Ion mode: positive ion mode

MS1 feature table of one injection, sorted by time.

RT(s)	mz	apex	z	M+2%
894	616.443	4.3e1	-	-
894	575.513	3.9e1	-	-
894	486.392	3.8e1	-	-
894	183.969	3.4e1	-	-
894	469.446	8.2e1	-	-
894	648.629	5.2e1	-	-
894	746.530	4.7e1	-	-
894	434.375	4.2e1	-	-
894	443.324	4.0e1	-	-
895	528.420	1.2e2	1	-
895	141.980	1.1e2	-	-
895	456.443	9.9e1	-	-
895	516.445	9.8e1	-	-
895	592.557	8.6e1	1	-
895	544.469	7.9e1	-	-
895	636.618	6.2e1	-	-
895	605.563	5.5e1	-	-
895	596.599	4.9e1	-	-
895	500.407	4.3e1	-	-
895	640.572	4.1e1	-	-
895	542.443	1.0e2	1	-
895	512.413	6.6e1	-	-
895	551.526	5.6e1	-	-
895	631.586	3.7e1	-	-
896	622.614	6.4e1	-	-
896	445.322	5.0e1	-	-
896	554.451	3.9e1	-	-
896	574.513	9.3e1	-	-
896	523.494	6.3e1	-	-
896	660.622	4.5e1	-	-
897	454.359	6.6e1	-	-
897	565.539	5.7e1	-	-
897	652.642	3.7e1	-	-
897	617.563	4.1e1	-	-
898	519.461	6.8e1	-	-
898	632.591	6.6e1	-	-
898	557.450	4.6e1	-	-
898	616.452	4.3e1	-	-
898	475.397	3.9e1	-	-
898	391.282	3.6e1	-	-
898	540.537	6.2e1	-	-
898	646.613	5.7e1	-	-
898	539.526	5.5e1	-	-
898	581.574	4.8e1	-	-
898	499.388	4.6e1	-	-
899	502.430	9.0e1	-	-
899	558.479	7.3e1	-	-
899	584.481	7.1e1	-	-
899	579.549	5.9e1	-	-
899	672.621	3.5e1	-	-
899	572.452	1.2e2	-	-
899	614.473	1.0e2	-	-
899	596.590	6.5e1	-	-
899	547.495	5.2e1	-	-
899	656.600	4.2e1	-	-
899	515.430	3.9e1	-	-
900	243.883	9.9e1	-	-
900	594.574	9.6e1	-	-
900	571.456	6.8e1	-	-
900	537.505	6.6e1	-	-
900	686.514	4.1e1	-	-
900	499.400	3.7e1	-	-
900	556.449	1.1e2	-	-
900	615.496	6.0e1	-	-
900	149.025	5.8e1	-	-
900	703.524	4.9e1	-	-
900	441.411	4.7e1	-	-
900	626.548	3.8e1	-	-
900	613.521	3.4e1	-	-
901	470.460	1.1e2	-	-
901	469.446	9.9e1	-	-
901	481.450	9.5e1	-	-
901	408.351	6.5e1	-	-
901	586.519	5.8e1	-	-
901	581.560	5.8e1	-	-
901	730.530	3.8e1	-	-
901	458.359	3.4e1	-	-
901	397.339	3.4e1	-	-
901	424.370	1.1e2	-	-
901	598.500	8.6e1	-	-
901	610.609	6.3e1	-	-
901	396.336	6.2e1	-	-
901	412.386	5.1e1	-	-
901	595.571	4.9e1	-	-
901	541.441	4.9e1	-	-
901	659.511	4.1e1	-	-
901	501.401	4.1e1	-	-
902	528.415	1.5e2	-	-
902	566.551	1.4e2	-	-
902	479.436	8.7e1	-	-
902	469.451	8.1e1	-	-
902	477.416	6.7e1	-	-
902	485.385	4.9e1	-	-
902	421.344	4.9e1	-	-
902	441.419	3.5e1	-	-
902	483.457	1.1e2	-	-
902	547.486	8.5e1	-	-
902	588.532	8.2e1	-	-
902	637.615	3.7e1	-	-
903	498.396	8.0e1	-	-
903	426.398	7.3e1	-	-
903	612.524	5.5e1	-	-
903	463.401	5.5e1	-	-
903	457.459	4.8e1	-	-
903	638.639	4.7e1	-	-
903	617.571	3.7e1	-	-
903	649.636	3.7e1	-	-
903	463.394	5.4e1	-	-
903	427.388	4.8e1	-	-
903	633.584	4.7e1	-	-
903	156.993	4.6e1	-	-
903	623.271	3.8e1	-	-
903	654.579	3.6e1	-	-
904	620.248	1.4e2	-	-
904	505.446	8.6e1	-	-
904	448.380	5.9e1	-	-
904	624.630	5.0e1	-	-
904	527.416	5.0e1	-	-
904	513.507	4.5e1	-	-
904	313.244	3.5e1	-	-
904	186.978	1.3e2	1	-
904	440.415	9.7e1	-	-
904	491.429	7.7e1	-	-
904	531.463	6.5e1	-	-
904	525.513	5.8e1	-	-
904	581.572	5.6e1	-	-
904	619.588	5.5e1	-	-
904	615.482	4.9e1	-	-
904	703.531	4.3e1	-	-
904	804.571	3.6e1	-	-
904	668.600	3.6e1	-	-
904	613.530	3.5e1	-	-
905	586.495	9.0e1	-	-
905	567.553	7.0e1	-	-
905	554.444	6.7e1	-	-
905	515.425	4.6e1	-	-
905	645.602	4.1e1	-	-
905	528.537	3.7e1	-	-
905	156.995	3.6e1	-	-
905	540.538	7.2e1	-	-
905	565.544	6.9e1	-	-
905	514.432	6.8e1	-	-
905	575.516	6.5e1	-	-
905	451.387	6.4e1	-	-
905	644.586	6.3e1	-	-
905	746.543	6.1e1	-	-
905	660.619	6.1e1	-	-
905	401.281	5.7e1	-	-
905	428.406	5.3e1	-	-
905	605.561	5.3e1	-	-
905	499.391	4.8e1	-	-
905	434.369	4.6e1	-	-
905	432.342	3.3e1	-	-
906	509.476	1.3e2	-	-
906	476.412	1.1e2	-	-
906	465.405	7.7e1	-	-
906	593.565	6.6e1	-	-
906	603.554	5.9e1	-	-
906	559.484	5.7e1	-	-
906	499.499	3.8e1	-	-
906	410.350	1.0e2	-	-
906	636.629	7.4e1	-	-
906	540.434	7.3e1	-	-
906	543.462	5.3e1	-	-
906	621.595	5.1e1	-	-
906	663.630	4.6e1	-	-
906	486.389	4.5e1	-	-
906	640.549	4.1e1	-	-
906	676.657	3.8e1	-	-
907	442.429	8.3e1	-	-
907	646.604	7.6e1	-	-
907	499.492	5.5e1	-	-
907	408.353	5.4e1	-	-
907	441.410	4.6e1	-	-
907	101.012	3.4e1	-	-
907	675.634	3.3e1	-	-
907	556.462	1.2e2	-	-
907	424.373	1.1e2	-	-
907	636.619	9.7e1	-	-
907	453.410	8.9e1	-	-
907	624.615	6.5e1	-	-
907	760.556	5.6e1	-	-
907	581.562	5.5e1	-	-
907	489.416	5.1e1	-	-
907	501.401	4.4e1	-	-
907	434.373	4.1e1	-	-
907	730.536	4.1e1	-	-
907	398.369	3.4e1	-	-
907	444.442	3.3e1	-	-
908	519.465	1.0e2	-	-
908	455.425	8.9e1	-	-
908	469.452	8.6e1	-	-
908	579.548	7.2e1	-	-
908	597.614	4.5e1	-	-
908	313.904	4.3e1	-	-
908	407.336	3.4e1	-	-
908	526.424	1.3e2	-	-
908	484.377	1.3e2	-	-
908	484.477	1.3e2	-	-
908	584.483	8.2e1	-	-
908	517.443	6.8e1	-	-
908	474.389	6.7e1	-	-
908	471.469	4.9e1	-	-
908	412.385	4.7e1	-	-
908	449.376	4.5e1	-	-
908	682.595	4.2e1	-	-
908	541.543	4.1e1	-	-
908	804.587	3.8e1	-	-
909	488.412	8.3e1	-	-
909	401.285	5.7e1	-	-
909	631.582	4.5e1	-	-
909	472.473	4.2e1	-	-
909	703.516	3.5e1	-	-
909	510.387	4.3e1	-	-
909	677.642	3.6e1	-	-
910	635.615	5.4e1	-	-
910	433.345	4.3e1	-	-
910	583.579	4.0e1	-	-
910	571.463	8.7e1	-	-
910	589.531	7.5e1	-	-
910	426.403	6.4e1	-	-
910	454.362	6.1e1	-	-
910	443.324	5.9e1	-	-
910	461.377	4.6e1	-	-
910	397.263	4.3e1	-	-
910	472.375	3.5e1	-	-
911	549.504	9.9e1	-	-
911	573.503	6.2e1	-	-
911	146.983	5.8e1	-	-
911	541.432	4.8e1	-	-
911	446.352	4.5e1	-	-
911	672.627	4.5e1	-	-
911	511.377	3.5e1	-	-
911	588.530	1.1e2	-	-
911	598.490	8.0e1	-	-
911	540.426	7.3e1	-	-
911	617.559	6.0e1	-	-
911	760.544	5.1e1	-	-
911	291.253	4.4e1	-	-
912	540.538	1.0e2	-	-
912	582.570	8.7e1	-	-
912	445.319	7.4e1	-	-
912	621.587	7.0e1	-	-
912	394.339	5.6e1	-	-
912	500.405	5.0e1	-	-
912	256.915	4.6e1	-	-
912	627.551	3.5e1	-	-
912	456.446	1.3e2	1	-
912	512.400	7.2e1	-	-
912	453.775	5.1e1	-	-
912	411.352	4.9e1	-	-
912	542.550	4.5e1	-	-
912	282.217	3.9e1	-	-
912	427.384	3.7e1	-	-
913	596.586	8.7e1	-	-
913	529.427	8.7e1	-	-
913	498.396	8.4e1	-	-
913	609.597	5.9e1	-	-
913	649.621	5.8e1	-	-
913	473.357	5.3e1	-	-
913	501.409	3.7e1	-	-
913	533.349	3.4e1	-	-
913	483.459	1.2e2	-	-
913	746.553	6.7e1	-	-
913	471.464	6.0e1	-	-
913	383.213	5.5e1	-	-
913	302.895	4.2e1	-	-
913	381.199	3.8e1	-	-
913	471.356	3.6e1	-	-
914	558.487	1.4e2	1	-
914	624.627	8.1e1	-	-
914	426.395	7.3e1	-	-
914	640.569	5.2e1	-	-
914	486.398	4.9e1	-	-
914	661.628	4.8e1	-	-
914	500.510	3.6e1	-	-
914	481.446	1.3e2	-	-
914	523.492	1.3e2	-	-
914	115.967	9.1e1	-	-
914	514.434	7.7e1	-	-
914	142.992	7.2e1	-	-
914	591.556	7.1e1	-	-
914	111.280	5.9e1	-	-
914	286.906	5.6e1	-	-
914	459.339	4.8e1	-	-
914	241.885	4.6e1	-	-
914	111.326	4.3e1	-	-
914	420.348	3.8e1	-	-
914	458.362	3.6e1	-	-
914	336.294	3.5e1	-	-
914	137.967	3.4e1	-	-
915	186.981	1.4e2	-	-
915	586.508	1.3e2	-	-
915	112.519	1.2e2	-	-
915	554.551	1.1e2	1	-
915	436.383	9.1e1	-	-
915	672.512	8.2e1	-	-
915	545.479	7.8e1	-	-
915	557.473	7.7e1	-	-
915	488.408	7.5e1	-	-
915	664.646	7.3e1	-	-
915	401.286	6.6e1	-	-
915	527.426	6.4e1	-	-
915	631.582	5.6e1	-	-
915	421.349	5.5e1	-	-
915	659.500	4.8e1	-	-
915	419.321	4.8e1	-	-
915	114.018	4.0e1	-	-
915	467.422	9.9e1	-	-
915	462.400	9.9e1	-	-
915	491.430	8.8e1	-	-
915	557.464	8.0e1	-	-
915	517.446	7.6e1	-	-
915	489.407	6.8e1	-	-
915	463.396	6.2e1	-	-
915	475.386	5.5e1	-	-
915	412.380	5.3e1	-	-
915	244.885	3.5e1	-	-
915	714.659	3.3e1	-	-
915	103.957	3.3e1	-	-
916	493.443	1.1e2	-	-
916	616.554	1.0e2	-	-
916	579.554	7.9e1	-	-
916	660.625	7.4e1	-	-
916	486.490	4.6e1	-	-
916	790.572	4.5e1	-	-
916	453.782	4.4e1	-	-
916	688.652	4.1e1	-	-
916	666.573	3.4e1	-	-
916	490.430	1.5e2	-	-
916	556.453	1.3e2	-	-
916	223.988	1.3e2	-	-
916	113.017	1.3e2	-	-
916	481.441	1.1e2	-	-
916	577.534	8.8e1	-	-
916	145.957	8.5e1	-	-
916	474.395	6.8e1	-	-
916	451.389	6.3e1	-	-
916	668.597	6.0e1	-	-
916	443.330	5.1e1	-	-
916	429.311	4.0e1	-	-
916	338.339	4.0e1	-	-
917	584.487	1.4e2	-	-
917	516.445	1.4e2	-	-
917	440.350	1.3e2	-	-
917	636.624	1.1e2	-	-
917	624.622	9.1e1	-	-
917	646.614	8.0e1	-	-
917	554.450	7.3e1	-	-
917	635.606	7.0e1	-	-
917	676.657	6.6e1	-	-
917	494.800	5.5e1	-	-
917	611.611	5.2e1	-	-
917	420.354	4.3e1	-	-
917	352.299	3.8e1	-	-
917	349.278	3.8e1	-	-
917	604.565	1.4e2	-	-
917	451.396	6.9e1	-	-
917	603.544	6.6e1	-	-
917	686.625	5.8e1	-	-
917	433.351	4.1e1	-	-
917	458.451	4.1e1	-	-
917	414.400	3.7e1	-	-
917	644.472	3.4e1	-	-
918	596.590	1.1e2	-	-
918	469.446	9.3e1	-	-
918	519.133	8.5e1	-	-
918	601.532	6.4e1	-	-
918	428.416	6.1e1	-	-
918	499.396	5.9e1	-	-
918	425.378	4.9e1	-	-
918	661.615	4.2e1	-	-
918	569.466	3.8e1	-	-
918	373.098	9.6e1	-	-
918	568.457	4.9e1	-	-
918	113.968	4.7e1	-	-
918	156.994	3.6e1	-	-
918	270.282	3.5e1	-	-
919	455.433	7.1e1	-	-
919	110.019	6.9e1	-	-
919	659.606	3.4e1	-	-
919	140.997	1.5e2	-	-
919	568.181	1.5e2	1	42
919	584.484	1.4e2	1	-
919	243.885	1.4e2	1	-
919	555.163	1.1e2	-	-
919	616.563	1.0e2	-	-
919	440.418	8.9e1	-	-
919	567.552	8.9e1	-	-
919	593.269	8.7e1	-	-
919	575.520	8.6e1	-	-
919	335.275	7.2e1	-	-
919	656.587	7.0e1	-	-
919	559.118	6.6e1	-	-
919	435.360	6.4e1	-	-
919	659.489	4.7e1	-	-
919	520.125	4.4e1	-	-
919	538.140	4.3e1	-	-
919	521.123	3.8e1	-	-
919	680.674	3.7e1	-	-
